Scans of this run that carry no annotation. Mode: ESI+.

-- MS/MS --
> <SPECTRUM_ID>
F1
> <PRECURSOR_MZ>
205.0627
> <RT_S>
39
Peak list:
97.017 20
97.023 48
97.030 54
97.036 32
102.048 55
102.125 58
108.928 21
113.936 23
116.959 33
121.025 26
124.055 21
126.051 100
133.994 26
148.102 25
151.093 17
161.048 34

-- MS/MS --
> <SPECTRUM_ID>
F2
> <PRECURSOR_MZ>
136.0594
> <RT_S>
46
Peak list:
125.097 100

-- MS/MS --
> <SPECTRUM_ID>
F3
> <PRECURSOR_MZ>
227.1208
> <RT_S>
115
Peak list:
95.038 34
95.044 88
95.051 100
95.057 55
95.075 48
95.081 67
95.088 51
95.094 36
95.100 28
103.051 25
105.072 55
107.047 59
107.080 39
108.049 25
111.040 61
116.061 35
117.062 38
119.091 28
121.067 52
131.084 74
137.048 42
149.116 28

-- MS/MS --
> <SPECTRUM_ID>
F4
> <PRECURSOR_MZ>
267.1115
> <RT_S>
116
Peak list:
95.075 48
96.075 49
96.081 42
97.055 100
97.061 100
97.067 48
99.042 54
107.041 48
107.067 45
107.074 65
107.080 85
107.087 70
108.055 46
112.079 43
117.048 61
117.055 58
122.069 54
130.932 51
132.075 71
132.082 83
132.090 58
146.092 43
146.099 46
164.118 46
169.126 43
169.135 43
220.980 54
220.989 68

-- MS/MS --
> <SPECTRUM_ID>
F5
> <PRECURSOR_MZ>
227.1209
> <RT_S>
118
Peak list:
95.007 29
95.013 30
95.075 29
95.081 48
95.088 41
95.094 22
97.055 29
97.061 37
97.067 25
103.051 24
105.072 24
107.041 60
107.047 100
107.054 84
107.061 43
107.067 23
107.074 22
107.080 25
107.087 24
109.048 22
111.040 32
111.046 29
117.055 26
117.062 48
117.069 44
117.076 23
123.039 24
123.046 24

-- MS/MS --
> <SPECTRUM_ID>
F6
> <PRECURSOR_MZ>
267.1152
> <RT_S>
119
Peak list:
95.038 44
96.081 45
97.061 40
100.037 47
102.118 56
102.125 76
102.131 60
107.054 75
107.061 81
107.067 41
111.040 43
111.093 45
113.056 47
113.063 44
123.018 41
126.094 44
136.053 55
136.061 43
140.075 69
140.083 77
140.090 43
141.054 81
141.062 100
141.069 56
150.087 44
159.032 44
218.072 55
218.081 67

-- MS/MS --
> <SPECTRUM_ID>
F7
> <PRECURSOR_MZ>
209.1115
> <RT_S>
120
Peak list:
95.007 83
95.013 100
95.020 63
95.051 53
95.075 60
95.081 80
95.088 53
101.964 50
101.971 52
105.066 68
105.072 70
105.079 60
107.047 63
120.077 58
120.084 70
121.025 82
121.032 78
121.095 65
121.102 53
122.097 50
129.071 62
133.004 50
137.040 48
137.048 55
138.113 48
147.037 47
150.064 52
150.103 48

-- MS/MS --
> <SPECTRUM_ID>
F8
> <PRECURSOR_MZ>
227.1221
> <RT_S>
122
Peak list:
95.001 25
95.007 34
95.013 24
95.038 19
95.044 39
95.051 38
95.057 24
95.069 20
95.075 35
95.081 47
95.088 38
95.094 21
105.059 53
105.066 100
105.072 94
105.079 47
107.034 31
107.041 59
107.047 59
107.054 33
116.054 29
116.061 31
119.077 24
119.084 26
121.081 18
123.074 21
123.081 25
131.084 21

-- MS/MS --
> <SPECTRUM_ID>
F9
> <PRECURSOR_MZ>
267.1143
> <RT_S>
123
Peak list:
102.118 82
104.053 41
107.054 55
108.049 45
110.018 33
112.073 42
113.009 64
120.084 34
121.060 100
126.944 36
135.062 33
136.076 37
136.936 45
139.018 38
143.075 45
150.080 79
158.992 45
162.989 33
166.101 33
192.982 44
265.072 47

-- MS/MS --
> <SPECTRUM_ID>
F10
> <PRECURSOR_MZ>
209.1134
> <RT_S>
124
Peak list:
95.081 81
95.088 76
97.989 65
97.995 57
98.966 54
98.972 84
98.979 57
101.024 84
101.030 100
101.036 59
103.044 70
103.051 78
107.041 70
107.047 59
109.998 78
110.005 73
110.045 54
110.051 81
110.058 57
118.918 65
118.925 97
118.931 57
125.062 70
125.069 62
151.007 57
151.015 59
153.051 81
189.023 57

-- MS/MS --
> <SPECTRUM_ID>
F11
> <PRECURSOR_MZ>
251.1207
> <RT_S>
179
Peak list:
95.069 54
95.075 92
95.081 100
95.088 85
95.094 57
96.087 38
96.094 38
105.066 43
105.072 48
109.061 54
109.068 61
110.058 53
110.065 58
115.951 49
115.958 52
117.096 37
118.067 36
133.026 43
133.033 35
134.090 72
134.097 100
134.105 80
134.112 40
172.121 37
176.102 39
191.116 38
195.078 43
195.087 41

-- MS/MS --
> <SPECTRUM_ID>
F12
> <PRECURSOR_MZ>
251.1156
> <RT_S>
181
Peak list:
95.075 51
95.081 77
95.088 53
100.062 60
100.068 79
106.071 83
106.077 85
107.041 51
109.068 87
109.074 79
109.094 58
109.101 58
117.069 51
121.060 57
121.088 62
121.095 100
121.102 91
130.047 62
130.054 64
147.115 70
147.122 72
148.071 62
148.079 57
149.116 70
155.092 75
155.100 55
195.078 53
195.087 72

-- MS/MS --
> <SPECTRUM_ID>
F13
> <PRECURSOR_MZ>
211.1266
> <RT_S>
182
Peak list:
95.044 48
95.051 39
95.075 65
95.081 100
95.088 76
95.094 34
95.112 29
95.119 28
99.042 27
99.048 33
102.118 33
102.125 38
102.131 27
103.064 32
105.059 72
105.066 100
105.072 71
105.079 31
114.085 26
114.092 26
116.925 26
116.931 38
116.938 27
119.077 29
119.084 31
125.026 38
125.033 28
148.033 31

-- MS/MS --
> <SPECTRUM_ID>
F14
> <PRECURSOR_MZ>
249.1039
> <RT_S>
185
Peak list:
95.075 65
95.081 91
95.088 66
96.087 54
101.017 78
101.024 66
106.064 63
107.080 57
107.087 66
110.071 46
114.044 58
114.051 89
114.058 77
114.085 80
114.092 100
114.099 63
115.003 52
125.090 63
125.097 54
129.056 49
131.113 46
148.071 58
151.968 46
151.976 60
160.034 77
160.043 69
203.035 49
203.044 49

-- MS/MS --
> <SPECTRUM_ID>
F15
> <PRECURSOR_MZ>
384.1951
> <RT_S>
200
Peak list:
102.125 100
121.102 46
139.070 37
140.068 48
149.054 58
154.058 47
158.072 81
158.112 38
159.080 53
210.072 82
322.159 65
366.179 69

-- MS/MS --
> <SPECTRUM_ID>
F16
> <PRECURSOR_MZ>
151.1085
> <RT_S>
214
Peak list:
103.038 33
103.044 84
103.051 100
103.057 67
103.064 30

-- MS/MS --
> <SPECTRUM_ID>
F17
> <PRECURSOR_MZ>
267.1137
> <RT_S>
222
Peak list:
95.075 46
95.081 77
95.088 71
95.094 31
98.998 60
99.004 95
99.010 73
99.017 34
105.066 59
105.072 67
105.079 41
108.075 27
108.081 28
109.021 47
109.028 53
109.094 55
109.101 65
109.107 46
110.091 59
110.098 100
110.105 71
135.121 32
135.129 30
146.092 38
146.099 70
146.107 60
193.034 31
193.043 34

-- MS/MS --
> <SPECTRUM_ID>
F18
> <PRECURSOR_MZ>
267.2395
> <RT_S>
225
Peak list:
95.050 58
95.081 88
95.088 62
100.005 70
100.011 70
102.022 58
105.066 70
105.072 62
107.067 62
107.074 58
107.080 58
107.087 70
109.101 58
110.091 58
110.098 100
110.105 80
118.067 75
118.074 82
118.081 58
118.088 70
118.095 58
121.102 63
127.101 65
135.040 58
138.083 65
138.091 100
138.098 93
163.102 73

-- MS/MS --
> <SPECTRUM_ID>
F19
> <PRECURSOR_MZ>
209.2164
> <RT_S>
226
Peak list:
98.985 60
105.027 53
105.033 98
105.040 74
105.066 57
105.072 64
107.054 49
107.061 55
110.986 72
110.993 53
111.100 49
117.062 66
117.069 100
117.076 74
119.021 47
119.084 47
120.070 60
120.077 49
128.948 49
130.076 51
134.038 58
134.046 57
137.070 53
147.963 51
152.000 47
153.051 47
167.947 55
167.956 64

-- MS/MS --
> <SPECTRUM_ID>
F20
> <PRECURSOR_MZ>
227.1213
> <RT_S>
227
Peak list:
95.075 60
95.081 100
95.088 79
96.081 30
96.087 46
96.094 45
96.100 46
96.106 39
99.010 32
105.033 33
105.040 37
105.059 49
105.066 53
105.072 31
107.074 39
107.080 35
109.094 43
109.101 53
109.107 56
109.114 47
113.043 33
118.060 31
118.067 32
119.091 32
123.074 30
123.081 29
145.103 32
149.062 34

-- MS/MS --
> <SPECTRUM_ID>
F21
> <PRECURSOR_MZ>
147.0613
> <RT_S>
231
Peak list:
109.087 38
109.094 85
109.101 79
109.107 35
131.026 65
131.033 100
131.041 74

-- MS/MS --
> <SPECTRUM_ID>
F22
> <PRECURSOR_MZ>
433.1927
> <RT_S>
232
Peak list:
102.125 33
106.038 35
111.046 32
118.060 31
130.054 41
147.061 54
148.063 38
165.071 97
166.068 46
170.990 39
180.077 42
181.041 87
195.096 38
207.091 31
208.079 42
223.062 36
319.111 35
351.002 34
411.663 100
411.688 82
411.766 36

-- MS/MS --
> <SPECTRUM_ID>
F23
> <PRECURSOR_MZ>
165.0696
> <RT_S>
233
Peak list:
102.048 32
118.067 100
120.077 23
145.042 21

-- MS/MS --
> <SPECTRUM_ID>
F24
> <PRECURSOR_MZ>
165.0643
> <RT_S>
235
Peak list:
96.069 67
96.075 89
96.081 50
103.051 75
109.068 75
118.067 86
122.097 53
146.061 100
155.884 22
155.900 22

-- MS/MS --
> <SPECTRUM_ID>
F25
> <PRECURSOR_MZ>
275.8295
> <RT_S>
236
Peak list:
97.067 73
115.057 66
117.048 68
117.055 64
119.042 73
122.975 57
122.982 91
122.990 64
124.084 59
131.048 57
135.085 75
135.092 75
135.121 77
135.129 57
136.973 73
138.046 66
149.016 66
155.053 73
155.061 59
164.020 66
194.006 64
194.015 57
195.087 89
195.096 100
209.060 68
229.982 59
271.061 57
271.071 75

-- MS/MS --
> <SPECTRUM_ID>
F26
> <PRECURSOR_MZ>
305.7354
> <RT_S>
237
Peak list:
105.053 51
106.071 40
113.056 55
118.067 49
122.961 53
123.053 100
131.033 49
131.084 43
138.068 60
141.092 45
141.999 94
147.955 64
149.085 55
157.092 49
158.064 42
164.908 53
173.089 68
175.117 53
183.993 77
202.086 68

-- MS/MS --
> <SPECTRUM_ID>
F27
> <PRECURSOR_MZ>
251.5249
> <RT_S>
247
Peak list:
95.075 43
95.081 78
95.088 71
95.094 34
95.106 16
105.072 29
106.064 42
107.080 100
108.081 15
109.034 28
110.098 15
112.046 18
113.056 29
119.077 38
125.097 17
125.112 28
133.099 23
134.061 17
135.070 18
135.114 48
136.127 21
174.907 15

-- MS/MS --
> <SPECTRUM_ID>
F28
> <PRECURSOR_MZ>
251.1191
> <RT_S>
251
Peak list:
102.112 52
102.118 92
102.125 67
105.079 52
107.080 50
109.081 75
109.087 58
111.080 63
114.948 65
114.955 54
117.082 65
117.089 52
119.077 69
119.084 100
119.091 85
119.098 56
122.069 56
123.067 71
123.074 67
123.102 62
123.109 71
125.012 54
125.019 50
143.075 63
153.043 67
160.083 56
167.084 63
175.067 50

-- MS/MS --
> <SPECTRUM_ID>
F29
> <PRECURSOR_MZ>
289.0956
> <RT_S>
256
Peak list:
95.075 31
95.081 51
95.088 42
102.131 43
105.066 100
107.080 33
109.034 33
109.094 44
117.062 35
119.084 71
120.077 42
121.060 32
131.084 27
133.062 48
133.099 62
135.070 37
135.114 42
143.075 27
199.987 28
243.138 27

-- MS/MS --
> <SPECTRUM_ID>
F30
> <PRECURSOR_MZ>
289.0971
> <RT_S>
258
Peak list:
105.072 88
107.054 25
107.080 40
109.028 25
113.023 72
117.929 31
119.084 61
123.039 40
135.077 29
135.114 29
137.048 42
140.038 27
151.077 31
153.051 100
169.069 27
174.135 26
175.109 30

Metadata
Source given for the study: Fungi
Mass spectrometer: micrOTOF
Preparation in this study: Crude extracts of fungal pure cultures analysed by UPLC-HR-ESI-MS/MS on a micrOTOF instrument.
Material: crude extract of pure culture
Setting: root endosphere of plants, Europe
Method: UPLC-HR-ESI-MS/MS micrOTOF
Title: Metabolomics-based chemotaxonomy of root endophytic fungi - UPLC-HR-ESI-MS/MS dataset
MassIVE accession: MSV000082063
